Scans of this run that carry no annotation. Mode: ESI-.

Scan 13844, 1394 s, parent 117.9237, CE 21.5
S [> 30 %]: 99.9243; 117.9272
M [5–30 %]: 100.9244
W [≤ 5 %]: 101.9226

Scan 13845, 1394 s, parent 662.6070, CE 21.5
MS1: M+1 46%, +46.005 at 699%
S [> 30 %]: 662.6095
W [≤ 5 %]: 204.1802; 296.2584; 337.3470; 365.3407; 390.3766; 408.3833; 430.3887

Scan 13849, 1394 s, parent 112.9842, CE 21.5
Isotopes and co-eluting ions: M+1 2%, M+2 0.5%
S [> 30 %]: 68.9942
M [5–30 %]: 112.9842

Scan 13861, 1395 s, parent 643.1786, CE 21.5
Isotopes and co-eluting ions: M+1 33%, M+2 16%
S [> 30 %]: 115.9194; 158.9744
M [5–30 %]: 100.9321
W [≤ 5 %]: 50.9123; 144.9044; 209.2417; 276.9357; 407.0266; 407.0789; 628.5624

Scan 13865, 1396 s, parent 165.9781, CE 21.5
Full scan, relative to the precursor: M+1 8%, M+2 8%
S [> 30 %]: 165.9780
W [≤ 5 %]: 57.9744; 134.0056

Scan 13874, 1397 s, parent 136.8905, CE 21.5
S [> 30 %]: 93.0331; 136.8905
W [≤ 5 %]: 53.0284

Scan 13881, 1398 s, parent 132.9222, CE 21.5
S [> 30 %]: 115.9193
M [5–30 %]: 100.9322; 132.9222
W [≤ 5 %]: 116.9197

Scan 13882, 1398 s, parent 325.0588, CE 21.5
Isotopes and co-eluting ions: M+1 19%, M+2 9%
S [> 30 %]: 162.0247; 325.0588
M [5–30 %]: 163.0325
W [≤ 5 %]: 161.0169

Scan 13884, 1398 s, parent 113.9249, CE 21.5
S [> 30 %]: 68.9942; 69.9976; 113.9249
M [5–30 %]: 97.9299
W [≤ 5 %]: 59.0487

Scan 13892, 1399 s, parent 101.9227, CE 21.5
S [> 30 %]: 99.9244; 101.9226
W [≤ 5 %]: 57.0330

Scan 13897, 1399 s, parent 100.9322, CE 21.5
S [> 30 %]: 100.9321
W [≤ 5 %]: 69.9566

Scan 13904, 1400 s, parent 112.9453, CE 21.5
S [> 30 %]: 68.9942

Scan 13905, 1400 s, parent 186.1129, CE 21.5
S [> 30 %]: 125.0959; 158.8922; 186.1127
M [5–30 %]: 142.8967
W [≤ 5 %]: 115.9193; 141.9029; 169.0641

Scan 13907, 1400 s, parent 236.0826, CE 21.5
S [> 30 %]: 103.9187; 174.0084; 176.0244; 178.0400
M [5–30 %]: 91.9301; 107.9250; 135.9927; 145.9297; 146.9588; 190.9274; 203.8649; 203.9406; 204.9398; 236.0831

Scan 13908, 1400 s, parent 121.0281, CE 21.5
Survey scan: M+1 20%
S [> 30 %]: 121.0281
W [≤ 5 %]: 53.9101; 64.0392; 94.0284

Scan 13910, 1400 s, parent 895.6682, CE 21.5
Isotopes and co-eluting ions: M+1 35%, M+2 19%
S [> 30 %]: 102.9942; 111.9659; 163.0322; 255.3210; 295.7067; 323.2343

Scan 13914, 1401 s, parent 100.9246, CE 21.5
S [> 30 %]: 100.9246
W [≤ 5 %]: 83.9292

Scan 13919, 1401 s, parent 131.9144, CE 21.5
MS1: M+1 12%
S [> 30 %]: 115.9194
M [5–30 %]: 99.9243; 100.9322

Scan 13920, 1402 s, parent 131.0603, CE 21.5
S [> 30 %]: 113.9249; 131.0603
M [5–30 %]: 85.0645; 87.0436; 99.9243
W [≤ 5 %]: 98.9377

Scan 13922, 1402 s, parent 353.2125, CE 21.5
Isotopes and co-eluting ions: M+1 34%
S [> 30 %]: 353.2125
W [≤ 5 %]: 83.0557; 108.0735; 108.0811; 155.9899; 182.8660; 191.9051; 254.0673; 334.3249

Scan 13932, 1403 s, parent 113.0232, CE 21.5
S [> 30 %]: 68.9942

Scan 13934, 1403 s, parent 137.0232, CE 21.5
S [> 30 %]: 93.0331; 137.0232
M [5–30 %]: 108.0206; 129.1031

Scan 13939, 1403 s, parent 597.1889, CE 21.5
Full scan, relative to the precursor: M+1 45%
S [> 30 %]: 115.9193; 158.9745
M [5–30 %]: 100.9321; 112.9839
W [≤ 5 %]: 70.9473; 71.9577; 161.1759

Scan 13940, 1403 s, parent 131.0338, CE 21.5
S [> 30 %]: 113.9249
M [5–30 %]: 85.0645; 87.0436; 99.9244; 131.0339
W [≤ 5 %]: 71.9717; 98.9378

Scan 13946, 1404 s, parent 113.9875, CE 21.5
S [> 30 %]: 68.9943; 69.9976; 97.9300
M [5–30 %]: 59.0487; 113.9876
W [≤ 5 %]: 57.0331

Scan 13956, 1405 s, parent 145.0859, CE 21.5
S [> 30 %]: 100.9322; 115.9193
M [5–30 %]: 99.9243; 101.9322; 116.9194
W [≤ 5 %]: 83.0486; 101.0593; 116.9272

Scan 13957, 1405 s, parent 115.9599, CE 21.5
S [> 30 %]: 99.9243
M [5–30 %]: 115.9607

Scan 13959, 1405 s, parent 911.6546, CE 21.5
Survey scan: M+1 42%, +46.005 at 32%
S [> 30 %]: 911.6566
M [5–30 %]: 147.0551; 163.0324; 287.1234; 645.3942; 673.4277
W [≤ 5 %]: 123.0968; 228.9294; 283.2643; 333.1322; 389.1560; 396.8136; 584.3532

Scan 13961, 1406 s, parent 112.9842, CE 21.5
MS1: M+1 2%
S [> 30 %]: 68.9942
M [5–30 %]: 112.9842

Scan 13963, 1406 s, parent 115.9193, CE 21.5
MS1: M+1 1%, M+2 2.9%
S [> 30 %]: 115.9193
M [5–30 %]: 99.9243

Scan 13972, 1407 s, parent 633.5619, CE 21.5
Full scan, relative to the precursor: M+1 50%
S [> 30 %]: 633.5616
M [5–30 %]: 70.0158
W [≤ 5 %]: 129.1335; 248.0475; 429.8222

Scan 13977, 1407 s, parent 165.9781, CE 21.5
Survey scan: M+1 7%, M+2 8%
S [> 30 %]: 165.9780
W [≤ 5 %]: 57.9744; 134.0055

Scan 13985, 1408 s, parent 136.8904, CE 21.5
S [> 30 %]: 68.9055; 93.0331; 136.8905
W [≤ 5 %]: 94.0024; 124.0254

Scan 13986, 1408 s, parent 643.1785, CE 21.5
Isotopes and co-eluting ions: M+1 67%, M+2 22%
S [> 30 %]: 115.9194; 158.9744
M [5–30 %]: 100.9322
W [≤ 5 %]: 53.0261; 93.9472; 186.1042; 255.8580; 475.0577

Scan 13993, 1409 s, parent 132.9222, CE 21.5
S [> 30 %]: 115.9193
M [5–30 %]: 100.9322; 132.9221
W [≤ 5 %]: 116.9196

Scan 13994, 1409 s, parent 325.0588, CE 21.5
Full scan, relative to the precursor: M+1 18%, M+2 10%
S [> 30 %]: 325.0588
M [5–30 %]: 162.0246; 163.0325
W [≤ 5 %]: 71.0328; 161.0170

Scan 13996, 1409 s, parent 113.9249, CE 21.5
S [> 30 %]: 68.9943; 69.9976; 113.9249
M [5–30 %]: 97.9300
W [≤ 5 %]: 70.0283

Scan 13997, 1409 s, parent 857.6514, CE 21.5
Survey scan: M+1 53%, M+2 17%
S [> 30 %]: 255.2325; 857.6424
M [5–30 %]: 63.0081; 319.0315; 327.0880; 534.5426

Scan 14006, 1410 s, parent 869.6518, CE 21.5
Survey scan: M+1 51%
S [> 30 %]: 130.0471; 131.8235; 132.1459; 163.0328; 196.1147; 233.0222; 355.7261; 406.4553; 729.7840; 748.5172

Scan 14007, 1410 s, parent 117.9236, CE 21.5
S [> 30 %]: 99.9243; 117.9273
M [5–30 %]: 100.9244
W [≤ 5 %]: 101.9228

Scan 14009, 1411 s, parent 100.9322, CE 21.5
S [> 30 %]: 100.9321
W [≤ 5 %]: 69.9570

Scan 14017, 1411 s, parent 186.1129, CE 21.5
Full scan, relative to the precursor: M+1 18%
S [> 30 %]: 125.0959; 186.1127
M [5–30 %]: 142.8969; 158.8921
W [≤ 5 %]: 140.8231; 142.0941; 142.1228

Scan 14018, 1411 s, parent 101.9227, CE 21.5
S [> 30 %]: 99.9243; 101.9225
W [≤ 5 %]: 57.0330; 91.9887

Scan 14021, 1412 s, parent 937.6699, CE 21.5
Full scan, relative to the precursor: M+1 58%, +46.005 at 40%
S [> 30 %]: 937.6714
M [5–30 %]: 163.0324; 287.1225; 389.1545; 671.4097; 673.4257
W [≤ 5 %]: 147.0549; 281.2452; 333.1287; 379.1691; 645.4297; 782.6462; 909.6780

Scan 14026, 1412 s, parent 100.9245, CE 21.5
S [> 30 %]: 99.9244; 100.9246; 100.9322
W [≤ 5 %]: 100.9665

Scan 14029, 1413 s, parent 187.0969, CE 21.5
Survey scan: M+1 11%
S [> 30 %]: 125.0959; 187.0968
M [5–30 %]: 142.8971; 143.8975; 158.8917; 159.8928
W [≤ 5 %]: 54.9479; 59.0123; 67.0902; 75.0076; 99.9243; 102.0972; 126.0988; 169.0859

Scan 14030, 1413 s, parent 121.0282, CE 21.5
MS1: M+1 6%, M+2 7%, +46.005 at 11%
S [> 30 %]: 121.0282
M [5–30 %]: 70.1191
W [≤ 5 %]: 56.7730; 109.1610; 115.5660; 119.0627

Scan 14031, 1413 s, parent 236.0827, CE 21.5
S [> 30 %]: 176.0245; 178.0400
M [5–30 %]: 63.9880; 70.8792; 87.9236; 91.9300; 93.9401; 103.9188; 145.9294; 174.0089; 185.1984; 190.9272; 203.9403; 204.9394; 236.0824

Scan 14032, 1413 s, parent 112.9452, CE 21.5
S [> 30 %]: 68.9942

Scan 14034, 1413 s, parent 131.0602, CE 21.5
S [> 30 %]: 113.9248; 131.0603
M [5–30 %]: 69.9378; 87.0437; 99.9244
W [≤ 5 %]: 59.0124; 85.0644; 94.9593

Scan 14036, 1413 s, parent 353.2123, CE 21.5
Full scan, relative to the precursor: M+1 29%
S [> 30 %]: 353.2124
W [≤ 5 %]: 55.9960; 78.9184; 95.0598; 174.9473; 222.1674; 280.8849

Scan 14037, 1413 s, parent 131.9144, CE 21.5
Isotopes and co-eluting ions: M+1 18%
S [> 30 %]: 115.9193
M [5–30 %]: 99.9242
W [≤ 5 %]: 70.9943; 70.9985; 100.9322

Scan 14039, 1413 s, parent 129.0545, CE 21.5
S [> 30 %]: 85.0281; 99.9244; 101.0229; 129.0547
M [5–30 %]: 55.0856; 70.0820

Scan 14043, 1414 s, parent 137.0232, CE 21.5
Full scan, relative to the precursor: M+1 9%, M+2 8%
S [> 30 %]: 93.0332; 137.0232
M [5–30 %]: 78.9429; 108.0205

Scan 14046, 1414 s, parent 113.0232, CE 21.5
S [> 30 %]: 68.9943

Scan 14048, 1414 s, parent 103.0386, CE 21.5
S [> 30 %]: 57.0331
M [5–30 %]: 59.0487; 103.0385

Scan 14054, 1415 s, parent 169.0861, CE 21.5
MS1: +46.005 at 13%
S [> 30 %]: 125.0960; 169.0860
M [5–30 %]: 125.0589; 143.8607; 147.8722

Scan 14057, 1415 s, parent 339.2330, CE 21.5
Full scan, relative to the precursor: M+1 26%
S [> 30 %]: 339.2329
W [≤ 5 %]: 163.1115

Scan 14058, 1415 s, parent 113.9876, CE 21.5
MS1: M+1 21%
S [> 30 %]: 68.9942; 69.9976
M [5–30 %]: 97.9300; 113.9872

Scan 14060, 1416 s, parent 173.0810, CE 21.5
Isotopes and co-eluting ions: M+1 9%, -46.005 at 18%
S [> 30 %]: 111.0801; 173.0809
M [5–30 %]: 59.0123
W [≤ 5 %]: 127.1113; 159.1291

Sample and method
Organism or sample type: Solanum lycopersicum
Mass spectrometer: Thermo Q Exactive Plus Orbitrap
Study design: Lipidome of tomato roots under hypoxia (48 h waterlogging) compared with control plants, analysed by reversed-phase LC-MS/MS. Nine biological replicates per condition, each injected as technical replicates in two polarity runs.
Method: C30 reversed phase, negative mode
Treatment: control (no waterlogging)
Strain: Moneymaker
Extract: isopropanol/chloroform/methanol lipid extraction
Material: roots
Title: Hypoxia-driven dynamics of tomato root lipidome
